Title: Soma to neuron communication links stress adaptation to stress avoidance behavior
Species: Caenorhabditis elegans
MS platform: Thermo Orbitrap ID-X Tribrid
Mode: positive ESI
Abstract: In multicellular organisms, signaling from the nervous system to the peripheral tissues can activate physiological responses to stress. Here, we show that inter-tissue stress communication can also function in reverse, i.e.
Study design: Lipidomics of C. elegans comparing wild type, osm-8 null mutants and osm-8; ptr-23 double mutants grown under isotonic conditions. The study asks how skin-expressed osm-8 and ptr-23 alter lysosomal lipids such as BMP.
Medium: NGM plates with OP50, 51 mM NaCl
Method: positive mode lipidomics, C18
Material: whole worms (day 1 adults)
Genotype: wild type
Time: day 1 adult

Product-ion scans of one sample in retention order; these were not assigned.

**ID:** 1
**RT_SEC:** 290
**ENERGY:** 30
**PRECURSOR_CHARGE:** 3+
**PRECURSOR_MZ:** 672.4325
MZ | INTENSITY
166.159 | 111
202.108 | 220
216.123 | 378
285.184 | 172
325.721 | 133
376.270 | 107
426.279 | 181
432.782 | 114
476.319 | 243
567.368 | 167
601.393 | 203
639.063 | 107
672.432 | 999
768.471 | 157
$$$$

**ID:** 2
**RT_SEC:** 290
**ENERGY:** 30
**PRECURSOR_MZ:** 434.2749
MZ | INTENSITY
59.060 | 943
88.112 | 999
97.053 | 434
149.023 | 566
356.961 | 480
387.818 | 402
$$$$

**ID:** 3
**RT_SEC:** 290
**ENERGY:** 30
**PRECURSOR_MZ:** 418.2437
MZ | INTENSITY
59.060 | 531
88.112 | 999
91.954 | 352
97.064 | 506
99.043 | 397
115.075 | 355
131.882 | 318
342.978 | 390
369.740 | 387
$$$$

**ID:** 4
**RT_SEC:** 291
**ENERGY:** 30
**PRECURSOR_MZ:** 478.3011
MZ | INTENSITY
58.063 | 31
59.060 | 37
65.889 | 29
65.904 | 28
88.112 | 999
95.009 | 29
99.044 | 32
180.022 | 29
325.403 | 29
$$$$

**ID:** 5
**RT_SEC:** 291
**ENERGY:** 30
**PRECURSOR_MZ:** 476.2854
MZ | INTENSITY
59.060 | 710
88.112 | 999
97.064 | 455
102.127 | 469
120.834 | 454
305.668 | 394
399.229 | 420
$$$$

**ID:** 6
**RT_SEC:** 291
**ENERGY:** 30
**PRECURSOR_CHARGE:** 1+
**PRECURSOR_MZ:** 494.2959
MZ | INTENSITY
59.060 | 999
79.906 | 362
81.887 | 349
88.112 | 525
97.065 | 589
99.044 | 438
102.128 | 390
111.079 | 410
113.060 | 404
209.096 | 380
393.385 | 635
413.266 | 442
490.125 | 386
$$$$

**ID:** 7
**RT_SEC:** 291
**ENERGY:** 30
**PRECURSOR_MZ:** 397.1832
MZ | INTENSITY
72.079 | 815
207.100 | 936
353.927 | 739
397.182 | 999
$$$$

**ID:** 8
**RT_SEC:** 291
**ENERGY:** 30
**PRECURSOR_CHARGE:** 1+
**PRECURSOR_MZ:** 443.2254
MZ | INTENSITY
59.060 | 999
123.080 | 779
139.122 | 535
217.249 | 544
298.850 | 515
$$$$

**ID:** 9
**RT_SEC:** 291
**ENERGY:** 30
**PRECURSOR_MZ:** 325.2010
MZ | INTENSITY
83.957 | 711
121.102 | 999
123.080 | 867
$$$$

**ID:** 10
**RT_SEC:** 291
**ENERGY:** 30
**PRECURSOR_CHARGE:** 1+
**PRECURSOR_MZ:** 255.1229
MZ | INTENSITY
56.059 | 543
60.487 | 550
151.458 | 574
191.108 | 786
255.120 | 999
$$$$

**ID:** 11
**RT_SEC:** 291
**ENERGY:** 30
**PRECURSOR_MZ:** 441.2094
MZ | INTENSITY
59.060 | 999
76.090 | 510
88.112 | 541
97.030 | 431
123.042 | 579
150.970 | 463
168.998 | 489
$$$$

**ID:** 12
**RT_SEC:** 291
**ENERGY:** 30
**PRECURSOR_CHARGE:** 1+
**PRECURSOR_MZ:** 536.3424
MZ | INTENSITY
59.060 | 999
91.036 | 807
$$$$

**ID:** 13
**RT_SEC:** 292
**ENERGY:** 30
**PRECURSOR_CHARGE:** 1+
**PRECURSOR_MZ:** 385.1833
MZ | INTENSITY
57.949 | 420
59.061 | 532
88.112 | 732
97.065 | 824
109.065 | 488
123.042 | 999
137.058 | 566
148.934 | 392
183.063 | 400
184.130 | 353
255.122 | 806
327.048 | 446
$$$$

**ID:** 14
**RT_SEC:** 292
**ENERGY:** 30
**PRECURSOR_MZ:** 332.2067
MZ | INTENSITY
88.112 | 999
137.865 | 800
169.085 | 930
303.849 | 810
332.210 | 906
$$$$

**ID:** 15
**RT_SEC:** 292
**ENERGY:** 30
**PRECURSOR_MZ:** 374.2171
MZ | INTENSITY
59.060 | 999
86.032 | 343
88.112 | 851
98.870 | 353
$$$$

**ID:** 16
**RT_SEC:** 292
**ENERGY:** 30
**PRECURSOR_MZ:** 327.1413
MZ | INTENSITY
59.061 | 781
105.061 | 841
123.042 | 981
123.081 | 999
$$$$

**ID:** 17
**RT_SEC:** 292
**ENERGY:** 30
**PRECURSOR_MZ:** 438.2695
MZ | INTENSITY
89.059 | 873
133.086 | 999
149.023 | 709
259.048 | 575
322.720 | 585
349.072 | 525
$$$$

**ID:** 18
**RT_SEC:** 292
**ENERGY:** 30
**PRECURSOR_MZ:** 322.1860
MZ | INTENSITY
50.314 | 767
52.832 | 792
58.549 | 999
63.671 | 946
69.547 | 822
96.927 | 811
205.597 | 765
240.215 | 781
$$$$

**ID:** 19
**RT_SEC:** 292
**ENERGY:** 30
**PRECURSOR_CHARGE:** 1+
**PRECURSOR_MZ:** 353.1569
MZ | INTENSITY
63.897 | 173
69.069 | 188
109.101 | 231
123.080 | 197
181.084 | 208
209.078 | 339
265.140 | 460
353.155 | 999
$$$$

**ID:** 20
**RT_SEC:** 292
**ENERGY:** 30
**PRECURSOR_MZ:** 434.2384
MZ | INTENSITY
59.060 | 999
74.096 | 950
88.112 | 938
97.064 | 683
121.017 | 387
123.080 | 415
$$$$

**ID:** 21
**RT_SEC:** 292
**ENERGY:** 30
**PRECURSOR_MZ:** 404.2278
MZ | INTENSITY
52.100 | 299
59.060 | 507
59.192 | 368
62.507 | 329
88.112 | 999
95.086 | 398
150.739 | 310
336.638 | 347
$$$$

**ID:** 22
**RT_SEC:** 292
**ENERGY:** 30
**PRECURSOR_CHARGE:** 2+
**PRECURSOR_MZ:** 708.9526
MZ | INTENSITY
166.159 | 127
184.074 | 199
202.107 | 359
426.276 | 116
485.291 | 86
567.360 | 93
568.365 | 110
628.457 | 88
667.918 | 485
668.417 | 314
668.929 | 91
708.954 | 999
862.667 | 87
1051.634 | 94
$$$$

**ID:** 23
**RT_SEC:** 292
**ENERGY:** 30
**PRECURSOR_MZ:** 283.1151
MZ | INTENSITY
66.932 | 299
95.886 | 381
123.080 | 502
209.078 | 364
283.117 | 999
$$$$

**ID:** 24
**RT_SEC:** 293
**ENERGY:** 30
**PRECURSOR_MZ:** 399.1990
MZ | INTENSITY
59.060 | 866
88.112 | 549
98.054 | 476
123.042 | 583
137.058 | 452
267.121 | 741
340.307 | 464
399.196 | 999
$$$$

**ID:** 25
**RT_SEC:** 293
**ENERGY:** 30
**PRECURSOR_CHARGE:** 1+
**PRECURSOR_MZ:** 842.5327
MZ | INTENSITY
88.112 | 12
104.107 | 11
125.000 | 21
184.073 | 999
185.076 | 31
659.462 | 54
842.525 | 10
$$$$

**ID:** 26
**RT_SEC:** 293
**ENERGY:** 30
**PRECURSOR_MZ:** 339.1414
MZ | INTENSITY
51.924 | 400
57.070 | 492
69.070 | 686
95.086 | 497
97.101 | 728
109.101 | 469
111.117 | 592
123.117 | 512
202.765 | 409
205.917 | 476
223.760 | 459
339.138 | 999
$$$$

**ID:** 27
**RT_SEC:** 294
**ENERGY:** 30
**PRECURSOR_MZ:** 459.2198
MZ | INTENSITY
59.060 | 999
85.969 | 201
137.058 | 223
153.954 | 207
184.105 | 231
217.200 | 226
$$$$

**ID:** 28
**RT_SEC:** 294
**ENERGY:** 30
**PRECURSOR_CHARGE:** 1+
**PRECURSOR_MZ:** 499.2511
MZ | INTENSITY
59.060 | 999
123.043 | 640
390.443 | 614
$$$$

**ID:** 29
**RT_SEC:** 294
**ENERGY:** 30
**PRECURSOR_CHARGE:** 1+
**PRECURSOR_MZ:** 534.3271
MZ | INTENSITY
59.060 | 999
61.051 | 485
88.112 | 848
99.044 | 581
146.932 | 462
345.273 | 507
$$$$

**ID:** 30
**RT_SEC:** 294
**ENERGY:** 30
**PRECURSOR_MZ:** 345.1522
MZ | INTENSITY
59.060 | 999
67.065 | 421
88.112 | 759
123.042 | 681
137.057 | 508
137.148 | 557
197.078 | 629
345.153 | 599
$$$$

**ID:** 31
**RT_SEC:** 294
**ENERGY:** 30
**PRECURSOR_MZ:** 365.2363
MZ | INTENSITY
59.060 | 999
353.926 | 586
$$$$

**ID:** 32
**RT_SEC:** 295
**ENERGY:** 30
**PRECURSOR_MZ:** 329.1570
MZ | INTENSITY
59.060 | 683
62.060 | 999
129.899 | 403
184.202 | 383
189.014 | 414
197.079 | 665
214.758 | 459
255.121 | 593
329.155 | 658
$$$$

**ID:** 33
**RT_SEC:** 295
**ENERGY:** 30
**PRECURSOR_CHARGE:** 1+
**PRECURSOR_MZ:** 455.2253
MZ | INTENSITY
59.060 | 999
149.888 | 320
281.130 | 379
377.935 | 355
$$$$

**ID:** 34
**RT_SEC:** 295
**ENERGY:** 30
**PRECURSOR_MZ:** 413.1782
MZ | INTENSITY
59.060 | 119
92.072 | 56
142.099 | 52
171.005 | 187
189.016 | 286
194.094 | 55
223.093 | 54
301.141 | 999
$$$$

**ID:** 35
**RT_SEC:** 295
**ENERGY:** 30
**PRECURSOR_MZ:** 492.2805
MZ | INTENSITY
59.060 | 145
88.112 | 243
102.127 | 999
123.042 | 109
$$$$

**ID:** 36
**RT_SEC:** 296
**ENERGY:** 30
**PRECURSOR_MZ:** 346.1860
MZ | INTENSITY
81.442 | 506
85.354 | 518
97.065 | 999
97.136 | 568
159.116 | 550
$$$$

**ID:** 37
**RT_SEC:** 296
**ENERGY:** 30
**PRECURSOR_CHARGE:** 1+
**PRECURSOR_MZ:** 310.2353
MZ | INTENSITY
58.732 | 492
104.526 | 561
119.372 | 547
288.026 | 647
310.239 | 999
$$$$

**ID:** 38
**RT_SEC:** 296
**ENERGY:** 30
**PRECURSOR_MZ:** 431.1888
MZ | INTENSITY
59.060 | 999
88.112 | 532
244.272 | 380
360.713 | 421
422.845 | 385
$$$$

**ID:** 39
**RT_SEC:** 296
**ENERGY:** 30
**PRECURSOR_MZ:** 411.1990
MZ | INTENSITY
85.046 | 426
88.112 | 433
355.225 | 999
411.201 | 635
$$$$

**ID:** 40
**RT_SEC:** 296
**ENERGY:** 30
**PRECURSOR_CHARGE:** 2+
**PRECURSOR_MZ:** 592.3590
MZ | INTENSITY
123.117 | 554
136.892 | 269
216.124 | 434
284.188 | 285
298.199 | 278
467.311 | 343
574.373 | 999
574.877 | 711
592.354 | 277
982.587 | 523
$$$$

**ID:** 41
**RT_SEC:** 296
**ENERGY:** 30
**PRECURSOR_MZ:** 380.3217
MZ | INTENSITY
97.065 | 261
150.124 | 214
228.136 | 189
232.761 | 215
284.752 | 185
380.321 | 999
$$$$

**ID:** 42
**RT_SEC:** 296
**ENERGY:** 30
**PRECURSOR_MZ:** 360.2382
MZ | INTENSITY
51.945 | 497
74.097 | 718
88.112 | 999
105.145 | 492
113.059 | 568
215.789 | 522
315.383 | 494
$$$$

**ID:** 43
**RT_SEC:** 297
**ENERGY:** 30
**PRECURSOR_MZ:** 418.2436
MZ | INTENSITY
59.060 | 510
74.097 | 372
88.112 | 999
146.927 | 336
$$$$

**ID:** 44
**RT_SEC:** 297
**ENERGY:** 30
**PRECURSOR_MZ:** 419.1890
MZ | INTENSITY
50.022 | 351
59.060 | 999
104.076 | 356
104.988 | 305
123.042 | 406
133.039 | 311
137.057 | 392
$$$$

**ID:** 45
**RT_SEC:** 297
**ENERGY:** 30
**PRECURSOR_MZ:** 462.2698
MZ | INTENSITY
59.061 | 540
66.017 | 456
66.958 | 478
88.112 | 999
99.044 | 699
$$$$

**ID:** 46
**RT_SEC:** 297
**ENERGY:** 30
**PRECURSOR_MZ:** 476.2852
MZ | INTENSITY
88.112 | 999
111.080 | 553
251.924 | 455
317.830 | 473
$$$$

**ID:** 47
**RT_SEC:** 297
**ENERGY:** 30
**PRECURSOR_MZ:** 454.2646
MZ | INTENSITY
51.417 | 673
57.829 | 711
59.060 | 930
88.112 | 999
88.765 | 717
243.072 | 704
$$$$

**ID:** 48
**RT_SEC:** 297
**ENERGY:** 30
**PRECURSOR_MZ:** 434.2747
MZ | INTENSITY
59.061 | 290
74.096 | 682
88.112 | 999
169.086 | 369
304.333 | 301
373.303 | 293
$$$$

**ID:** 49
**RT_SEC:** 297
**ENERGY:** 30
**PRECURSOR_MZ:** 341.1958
MZ | INTENSITY
105.062 | 680
111.868 | 738
116.051 | 739
209.078 | 999
$$$$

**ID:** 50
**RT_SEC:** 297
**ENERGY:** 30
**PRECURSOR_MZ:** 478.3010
MZ | INTENSITY
59.060 | 40
88.112 | 999
97.066 | 30
99.044 | 38
123.081 | 32
$$$$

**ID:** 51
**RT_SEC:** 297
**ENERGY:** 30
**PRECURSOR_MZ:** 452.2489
MZ | INTENSITY
72.961 | 768
89.060 | 999
97.065 | 923
133.086 | 976
239.149 | 737
263.283 | 798
305.749 | 786
$$$$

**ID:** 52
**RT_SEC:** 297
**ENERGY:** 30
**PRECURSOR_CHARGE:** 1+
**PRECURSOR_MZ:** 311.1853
MZ | INTENSITY
74.700 | 968
85.384 | 964
90.698 | 967
204.533 | 914
304.528 | 999
$$$$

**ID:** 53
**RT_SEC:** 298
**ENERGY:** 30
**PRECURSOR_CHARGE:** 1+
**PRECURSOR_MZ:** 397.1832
MZ | INTENSITY
83.086 | 999
149.001 | 888
$$$$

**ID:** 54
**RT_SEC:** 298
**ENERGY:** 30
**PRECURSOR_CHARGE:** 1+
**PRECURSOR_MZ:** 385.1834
MZ | INTENSITY
59.060 | 464
75.905 | 375
88.112 | 812
92.963 | 364
97.065 | 713
109.065 | 543
123.042 | 999
123.117 | 377
137.057 | 626
139.997 | 456
181.788 | 375
272.799 | 377
$$$$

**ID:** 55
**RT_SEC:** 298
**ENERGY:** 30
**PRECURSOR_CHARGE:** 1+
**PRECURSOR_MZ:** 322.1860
MZ | INTENSITY
55.978 | 990
73.169 | 999
99.427 | 850
104.675 | 897
125.180 | 953
143.744 | 910
230.315 | 883
256.305 | 795
$$$$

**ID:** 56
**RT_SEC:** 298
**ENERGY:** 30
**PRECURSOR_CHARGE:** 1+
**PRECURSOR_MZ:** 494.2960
MZ | INTENSITY
59.061 | 999
88.112 | 915
102.128 | 945
122.165 | 593
$$$$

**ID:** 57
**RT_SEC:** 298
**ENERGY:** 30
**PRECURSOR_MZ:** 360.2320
MZ | INTENSITY
88.112 | 39
97.065 | 23
123.080 | 13
123.152 | 13
360.232 | 999
$$$$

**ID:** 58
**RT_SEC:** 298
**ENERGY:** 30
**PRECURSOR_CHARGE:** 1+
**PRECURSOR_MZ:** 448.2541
MZ | INTENSITY
59.060 | 362
88.112 | 999
97.065 | 194
147.201 | 159
$$$$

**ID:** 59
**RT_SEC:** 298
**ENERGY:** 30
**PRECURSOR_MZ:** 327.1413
MZ | INTENSITY
58.339 | 925
77.902 | 999
168.609 | 918
$$$$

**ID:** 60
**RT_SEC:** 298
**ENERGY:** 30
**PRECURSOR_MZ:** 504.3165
MZ | INTENSITY
59.060 | 299
88.112 | 999
97.065 | 372
103.040 | 267
104.992 | 300
$$$$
